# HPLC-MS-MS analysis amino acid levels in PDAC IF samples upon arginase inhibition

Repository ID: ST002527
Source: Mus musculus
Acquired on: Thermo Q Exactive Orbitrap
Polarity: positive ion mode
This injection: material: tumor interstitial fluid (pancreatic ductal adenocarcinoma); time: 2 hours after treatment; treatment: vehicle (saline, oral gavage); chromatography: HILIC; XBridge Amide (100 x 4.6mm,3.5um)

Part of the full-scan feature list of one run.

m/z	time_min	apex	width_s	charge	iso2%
145.170	0.12	6.8e5	14	-	-
183.162	0.12	1.6e5	9	-	-
74.089	0.12	6.4e4	7	-	-
185.159	0.12	5.3e4	7	-	-
141.138	0.14	7.0e5	11	1	-
185.165	0.14	1.8e5	12	1	-
173.201	0.14	9.6e4	14	-	-
169.170	0.14	8.6e4	11	-	-
115.123	0.17	9.3e4	18	-	-
197.201	0.17	3.3e4	11	-	-
167.154	0.19	4.1e5	12	1	-
238.228	0.19	2.1e5	12	1	-
210.196	0.19	1.8e5	27	1	-
159.149	0.19	1.4e5	21	1	-
274.106	0.22	3.3e4	52	-	-
157.133	0.25	8.5e4	32	-	-
182.165	0.25	7.4e4	32	-	-
84.057	0.35	8.1e4	14	-	-
84.057	0.50	8.3e4	6	-	-
123.055	0.70	5.2e5	52	-	-
84.057	0.99	8.9e4	31	-	-
83.069	1.14	3.2e4	18	-	-
84.057	1.22	9.1e4	11	-	-
181.022	1.52	3.2e4	28	-	-
84.057	1.57	9.1e4	35	-	-
236.915	1.80	5.0e4	173	-	-
81.046	1.91	8.8e4	6	-	-
84.057	1.91	8.6e4	20	-	-
84.057	2.29	8.8e4	9	-	-
84.057	2.39	8.9e4	18	-	-
123.055	2.70	4.8e5	111	-	-
146.019	2.70	1.5e5	182	-	-
84.057	2.83	8.5e4	25	-	-
234.185	3.06	1.8e5	15	1	-
491.291	3.06	6.4e4	9	1	-
492.323	3.14	1.8e5	11	1	6
440.267	3.16	5.1e4	12	-	-
83.059	3.19	2.1e5	7	-	-
483.646	3.19	4.2e4	12	3	-
405.523	3.24	3.7e4	4	-	-
361.273	3.24	3.2e4	9	-	-
448.387	3.26	5.4e4	13	-	-
400.272	3.26	5.2e4	13	-	-
405.273	3.26	3.5e4	6	-	-
446.398	3.26	3.4e4	9	-	-
444.298	3.29	3.2e5	11	1	-
372.241	3.29	1.2e5	16	-	-
458.314	3.29	1.1e5	12	1	-
445.367	3.29	1.1e5	10	1	-
391.283	3.29	9.4e4	17	-	-
292.284	3.29	7.3e4	14	-	-
490.344	3.29	6.9e4	11	1	-
486.451	3.29	6.7e4	8	-	-
458.446	3.29	6.6e4	7	-	-
337.273	3.29	6.5e4	11	-	-
411.180	3.29	4.1e4	7	-	-
371.315	3.29	3.9e4	7	-	-
389.253	3.29	3.7e4	7	-	-
257.190	3.29	3.7e4	12	-	-
165.091	3.29	3.5e4	7	-	-
445.120	3.29	3.2e4	7	-	-
416.267	3.31	7.8e5	11	1	3
366.372	3.31	4.0e5	11	1	-
488.324	3.31	3.5e5	13	1	-
369.351	3.31	2.4e5	11	1	-
462.146	3.31	2.2e5	16	1	-
172.115	3.31	1.9e5	13	-	-
474.306	3.31	1.5e5	24	1	-
430.282	3.31	1.3e5	16	1	-
457.283	3.31	1.1e5	8	-	-
480.156	3.31	1.1e5	9	1	-
371.101	3.31	9.7e4	11	-	-
488.393	3.31	8.2e4	11	-	-
463.130	3.31	5.8e4	9	-	-
476.409	3.31	5.7e4	10	-	-
365.345	3.31	4.6e4	8	-	-
422.289	3.31	4.3e4	6	-	-
443.304	3.31	4.3e4	9	-	-
420.332	3.31	4.3e4	6	-	-
464.313	3.31	4.3e4	6	-	-
445.970	3.31	3.9e4	6	-	-
81.047	3.31	3.5e4	24	-	-
425.378	3.31	3.2e4	9	-	-
181.158	3.33	1.2e5	13	-	-
420.404	3.33	5.0e4	7	-	-
440.409	3.33	4.6e4	8	-	-
209.153	3.36	5.4e5	10	-	-
336.310	3.36	3.6e5	20	1	26
198.185	3.36	2.6e5	10	-	-
444.379	3.36	2.6e5	10	-	-
386.326	3.36	2.4e5	13	-	-
191.143	3.36	2.0e5	10	-	-
163.148	3.36	2.0e5	10	-	-
360.180	3.36	1.9e5	14	-	-
227.164	3.36	1.3e5	17	-	-
340.357	3.36	1.3e5	11	-	-
163.075	3.36	1.2e5	22	-	-
343.153	3.36	1.2e5	17	-	-
272.222	3.36	1.2e5	11	-	-
423.336	3.36	1.1e5	13	-	-
